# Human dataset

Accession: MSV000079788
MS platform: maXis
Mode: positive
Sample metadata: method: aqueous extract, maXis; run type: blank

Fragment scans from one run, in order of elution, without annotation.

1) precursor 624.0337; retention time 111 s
393.968:4 455.985:4 475.991:4 477.989:7 540.006:14 558.015:6 622.028:100

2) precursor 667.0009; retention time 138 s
353.949:5 381.014:4 455.987:5 477.990:6 538.817:4 539.988:10 622.027:100 622.121:9 623.032:22 624.037:9

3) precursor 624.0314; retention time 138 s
393.971:4 455.986:3 475.995:4 477.989:7 540.004:16 558.015:5 622.030:100

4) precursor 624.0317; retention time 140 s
393.971:3 455.987:3 475.992:4 477.988:6 540.006:14 558.015:5 622.029:100 624.031:3

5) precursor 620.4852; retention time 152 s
331.954:19 393.970:23 413.977:16 415.972:18 455.987:19 475.992:24 477.988:39 540.006:100 541.008:12 558.016:28

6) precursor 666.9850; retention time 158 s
235.165:5 245.942:5 341.316:4 389.206:4 477.987:6 491.181:5 540.003:11 558.034:5 622.026:100 623.043:16

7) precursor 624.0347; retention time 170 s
393.971:4 415.973:3 455.986:4 475.994:5 477.989:7 540.004:16 558.016:5 622.029:100 624.033:3

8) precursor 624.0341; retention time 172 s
393.971:4 413.975:3 455.988:3 475.993:4 477.989:7 540.006:15 558.016:6 622.029:100 624.032:3

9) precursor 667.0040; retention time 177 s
184.976:6 377.766:6 384.947:6 477.974:13 519.993:6 539.997:11 541.021:7 558.020:8 622.028:100 623.034:16

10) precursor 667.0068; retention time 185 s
326.400:5 344.987:6 451.665:5 494.062:6 530.109:5 535.886:7 540.009:21 557.985:6 622.025:100 623.023:14

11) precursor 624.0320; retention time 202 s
393.968:4 455.987:4 475.991:4 477.988:7 540.006:13 541.006:3 558.016:5 622.029:100

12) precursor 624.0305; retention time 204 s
393.969:3 455.988:4 475.993:4 477.990:7 540.005:15 558.017:5 622.029:100

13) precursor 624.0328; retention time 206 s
393.970:5 455.985:4 475.993:3 477.989:7 540.005:14 558.014:5 622.029:100

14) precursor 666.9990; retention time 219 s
135.842:6 152.055:8 357.233:8 475.985:12 558.013:8 622.031:100 623.037:11 624.030:7 629.391:7 655.920:7

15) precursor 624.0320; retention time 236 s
393.970:3 475.993:4 477.990:6 540.006:13 558.015:4 622.028:100

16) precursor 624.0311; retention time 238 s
393.970:5 413.976:4 455.987:4 475.993:5 477.988:8 540.005:18 558.016:7 622.029:100 624.031:3

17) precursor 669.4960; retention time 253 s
120.081:10 152.059:13 231.990:12 312.078:10 539.988:10 540.021:14 558.027:10 622.030:100 623.032:22 624.020:10

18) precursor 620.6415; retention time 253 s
331.954:17 393.970:29 413.973:15 415.973:15 455.987:26 475.995:24 477.989:45 540.005:100 541.012:17 558.016:34

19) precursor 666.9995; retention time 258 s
159.104:10 388.195:11 475.993:14 481.127:12 540.013:20 605.252:12 620.596:10 622.025:100 623.036:24 624.034:21

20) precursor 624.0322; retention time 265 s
393.971:7 455.987:4 475.995:5 477.989:6 540.007:15 558.013:6 622.028:100 624.030:4

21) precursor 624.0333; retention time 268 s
393.971:4 413.975:3 415.971:3 455.988:3 475.989:4 477.989:6 540.007:16 558.015:6 622.029:100 624.031:3

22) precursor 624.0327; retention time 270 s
393.971:4 413.979:3 415.973:3 455.987:4 475.994:4 477.989:8 540.006:16 558.014:6 622.030:100

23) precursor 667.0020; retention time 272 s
125.989:7 150.055:8 156.072:7 311.884:7 393.965:14 477.994:8 539.995:28 558.022:9 622.027:100 623.033:18

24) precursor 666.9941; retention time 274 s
247.932:8 341.237:8 432.227:10 531.244:9 540.002:18 563.369:9 602.026:10 622.032:100 623.015:13 623.041:13

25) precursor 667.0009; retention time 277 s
129.100:6 283.218:7 296.185:7 415.971:11 457.981:7 478.167:9 540.009:7 621.319:7 622.030:100 623.032:13

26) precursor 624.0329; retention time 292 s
393.970:5 455.986:4 475.993:4 477.990:7 540.004:16 558.016:6 622.028:100 624.034:4

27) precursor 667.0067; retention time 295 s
152.063:17 315.232:12 451.728:14 477.991:12 539.997:17 557.853:14 558.030:15 602.041:13 622.022:100 623.033:32

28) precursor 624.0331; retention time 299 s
393.972:4 413.976:3 455.987:4 475.993:3 477.990:6 540.006:16 558.016:5 622.030:100 624.036:3

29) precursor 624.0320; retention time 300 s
393.971:5 413.977:3 455.986:4 475.994:4 477.989:7 540.006:19 558.016:7 622.030:100

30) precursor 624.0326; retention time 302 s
393.970:4 455.986:4 475.994:3 477.986:6 540.008:15 558.016:6 622.029:100 624.035:4

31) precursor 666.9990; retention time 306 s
147.109:18 152.052:14 268.238:16 413.968:18 540.003:16 558.012:16 584.340:14 622.029:100 623.027:25 624.018:16

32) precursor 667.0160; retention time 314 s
138.127:10 213.082:10 410.255:10 418.888:14 445.204:10 457.186:10 477.979:13 499.147:11 622.025:100 623.029:11

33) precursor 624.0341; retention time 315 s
393.971:4 415.974:3 455.987:4 475.992:4 477.989:7 540.006:18 558.014:5 622.029:100

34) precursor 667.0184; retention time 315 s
125.992:7 129.103:9 243.148:8 428.269:9 431.690:16 477.997:10 558.032:9 585.354:9 622.028:100 623.030:16

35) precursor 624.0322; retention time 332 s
393.970:4 413.974:3 455.988:3 475.994:4 477.989:8 540.007:16 558.016:5 622.029:100

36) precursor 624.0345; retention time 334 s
331.952:3 393.971:5 455.986:4 475.991:5 477.989:8 540.005:16 558.019:6 622.028:100 624.032:3

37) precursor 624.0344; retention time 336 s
393.971:5 455.986:4 475.994:5 477.987:7 540.005:15 558.016:6 622.029:100 624.034:3

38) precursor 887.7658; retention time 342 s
120.080:66 129.102:100 130.105:26 173.130:27 201.120:28 215.138:25 246.081:30 268.169:28 316.095:24 375.225:24

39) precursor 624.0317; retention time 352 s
393.970:4 415.972:3 455.991:3 475.992:3 477.990:6 540.006:15 558.016:5 622.030:100

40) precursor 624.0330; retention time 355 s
393.969:5 415.973:4 455.987:4 475.992:3 477.990:8 540.006:18 558.016:5 622.029:100 624.035:3

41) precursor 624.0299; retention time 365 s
393.970:5 455.987:4 475.994:5 477.987:7 540.004:14 558.012:5 622.029:100 624.031:4

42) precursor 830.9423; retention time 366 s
120.080:51 129.102:100 130.064:39 136.077:39 159.091:74 183.115:24 234.111:46 272.120:24 525.282:23 622.025:28

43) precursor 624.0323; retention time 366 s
393.969:5 413.978:3 415.971:3 455.987:4 475.989:5 477.989:8 540.006:16 558.017:6 622.029:100

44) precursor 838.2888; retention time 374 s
120.080:40 129.105:100 130.067:25 136.077:30 159.092:38 174.057:32 443.230:23 514.252:22 605.800:22 615.901:31

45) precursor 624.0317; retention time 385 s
331.954:3 393.972:5 413.975:3 455.988:4 475.993:5 477.987:6 540.005:19 558.014:8 622.029:100 624.035:3

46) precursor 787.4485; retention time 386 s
110.074:23 120.081:82 129.101:100 130.063:21 136.078:33 222.129:21 226.094:20 226.120:34 240.128:24 302.159:21

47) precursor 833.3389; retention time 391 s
110.069:50 120.081:55 127.088:24 129.103:100 136.076:43 159.092:32 183.147:32 213.089:28 229.121:22 296.155:24

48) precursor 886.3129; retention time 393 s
110.072:48 120.080:100 129.101:91 130.064:45 136.074:51 155.080:45 159.091:46 183.146:47 197.127:35 270.108:37

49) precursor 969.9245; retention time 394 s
120.080:48 129.102:100 130.104:23 136.077:39 159.095:22 187.108:50 215.106:42 228.173:28 233.167:22 356.229:23

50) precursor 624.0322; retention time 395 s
393.971:5 415.974:4 455.987:3 475.992:5 477.988:7 540.006:17 558.016:5 622.030:100

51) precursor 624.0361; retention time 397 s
331.954:3 393.970:4 415.974:4 455.988:4 475.991:5 477.989:9 540.006:17 558.016:7 622.029:100

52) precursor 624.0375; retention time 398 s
393.971:4 455.989:3 475.993:4 477.989:7 540.005:15 558.016:5 622.029:100

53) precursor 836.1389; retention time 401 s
120.080:77 121.083:30 129.102:100 136.079:36 159.090:49 173.125:40 201.127:25 212.143:24 213.089:29 216.101:24

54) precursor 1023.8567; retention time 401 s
103.055:31 120.082:100 129.103:81 212.105:33 253.057:28 477.733:31 583.263:31 622.030:31 630.426:30 698.398:46

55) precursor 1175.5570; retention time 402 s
120.083:83 129.102:100 159.092:50 216.104:64 716.439:56 823.517:42 824.030:57 889.537:43 997.066:39 1047.602:64

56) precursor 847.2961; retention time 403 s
110.072:42 120.082:57 129.102:100 130.067:59 136.076:77 159.093:55 183.149:27 213.083:25 312.152:28 812.773:41

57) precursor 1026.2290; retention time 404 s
110.073:31 120.081:68 129.103:100 136.076:42 159.091:49 169.134:28 187.073:28 242.151:28 300.116:33 401.208:28

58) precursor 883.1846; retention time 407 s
102.056:23 120.080:100 129.102:87 187.144:24 216.099:25 242.146:22 259.107:29 286.138:25 716.440:43 824.021:23

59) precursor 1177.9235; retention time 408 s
120.081:100 129.102:38 197.135:35 201.117:27 228.129:30 260.141:25 336.166:25 421.165:24 474.196:27 1047.602:25

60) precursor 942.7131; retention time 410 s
120.080:100 121.083:23 129.102:78 136.075:41 187.074:26 216.097:37 227.102:30 259.107:26 716.441:24 772.979:26
